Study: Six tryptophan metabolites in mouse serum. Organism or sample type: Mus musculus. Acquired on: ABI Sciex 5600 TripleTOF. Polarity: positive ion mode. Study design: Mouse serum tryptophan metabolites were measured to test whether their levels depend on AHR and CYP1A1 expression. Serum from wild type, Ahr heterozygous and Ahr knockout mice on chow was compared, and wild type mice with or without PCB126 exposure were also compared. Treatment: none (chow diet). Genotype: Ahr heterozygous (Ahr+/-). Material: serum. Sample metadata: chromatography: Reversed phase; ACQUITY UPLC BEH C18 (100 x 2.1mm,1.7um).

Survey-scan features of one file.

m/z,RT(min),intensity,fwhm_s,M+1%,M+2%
864.6408,19.08,4.0e2,10,-,-
725.5586,19.08,3.9e2,18,-,-
718.4612,19.08,3.9e2,10,-,-
842.5716,19.08,3.5e2,23,-,-
928.7190,19.08,3.2e2,13,-,-
687.3986,19.08,3.0e2,18,-,-
393.2982,19.08,3.0e2,18,-,-
400.7736,19.08,2.9e2,18,-,-
437.2355,19.08,2.6e2,18,-,-
601.3373,19.08,1.9e2,18,-,-
173.0779,19.08,1.9e2,28,-,-
643.2827,19.12,8.8e2,28,39,-
469.3620,19.12,4.4e2,39,-,-
361.2740,19.12,2.7e2,41,-,-
217.1046,19.12,2.4e2,67,-,-
417.7950,19.12,2.2e2,10,-,-
579.2942,19.17,1.4e2,13,-,-
60.0440,19.21,4.3e2,212,-,-
307.2627,19.21,2.9e2,13,-,-
184.0571,19.21,1.1e2,10,-,-
103.9551,19.25,1.4e2,28,-,-
331.2639,19.25,1.4e2,21,-,-
119.0869,19.25,5.7e1,21,-,-
97.9994,19.30,7.7e1,34,-,-
197.9136,19.34,1.0e2,18,-,-
68.4944,19.34,6.6e1,18,-,-
137.9631,19.34,6.0e1,26,-,-
315.8146,19.38,2.3e2,21,-,-
249.1844,19.38,1.6e2,18,-,-
309.2050,19.38,1.5e2,10,-,-
337.6134,19.38,9.0e1,10,-,-
156.8895,19.38,4.5e1,13,-,-
286.8817,19.43,2.7e2,16,-,-
312.8064,19.43,2.7e2,16,-,-
245.8797,19.43,1.8e2,13,-,-
184.8843,19.43,1.7e2,13,-,-
115.9634,19.43,1.7e2,39,-,-
436.3394,19.43,1.5e2,10,-,-
256.9152,19.43,1.3e2,10,-,-
80.0493,19.43,9.9e1,23,-,-
117.9594,19.43,9.4e1,13,-,-
371.3134,19.43,9.1e1,16,-,-
114.0908,19.43,8.4e1,21,-,-
77.3431,19.43,8.3e1,16,-,-
62.8658,19.43,8.1e1,16,-,-
74.0600,19.43,7.4e1,16,-,-
102.0125,19.43,6.3e1,21,-,-
149.9880,19.43,4.8e1,10,-,-
212.8807,19.47,4.9e2,18,-,-
253.9074,19.47,3.3e2,23,-,-
331.8855,19.47,2.5e2,23,-,-
290.8586,19.47,1.9e2,18,-,-
353.8338,19.47,1.8e2,18,-,-
429.7371,19.47,1.5e2,21,-,-
245.8543,19.47,1.3e2,13,-,-
130.9325,19.47,6.7e1,21,-,-
360.8081,19.51,1.8e2,21,-,-
239.0877,19.51,1.8e2,39,-,-
129.0520,19.51,6.4e1,10,-,-
370.8340,19.56,5.1e2,26,33,-
252.8286,19.56,1.1e2,26,-,-
134.0806,19.56,9.7e1,13,-,-
135.9263,19.56,7.3e1,21,-,-
285.8219,19.60,1.6e2,21,-,-
368.8394,19.60,1.4e2,28,-,-
329.8093,19.60,1.3e2,28,-,-
155.0021,19.60,9.0e1,18,-,-
148.9761,19.64,1.3e2,16,-,-
219.8970,19.64,1.2e2,16,-,-
304.8314,19.64,1.2e2,13,-,-
138.9700,19.64,1.0e2,18,-,-
382.7862,19.68,2.4e2,10,-,-
452.7835,19.68,1.8e2,18,-,-
299.8200,19.68,1.5e2,16,-,-
346.7885,19.68,1.3e2,16,-,-
284.8306,19.68,1.2e2,18,-,-
460.7313,19.68,9.8e1,21,-,-
121.9673,19.68,7.0e1,31,-,-
451.7115,19.73,1.3e2,21,-,-
172.8598,19.73,1.2e2,18,-,-
98.4477,19.73,1.1e2,21,-,-
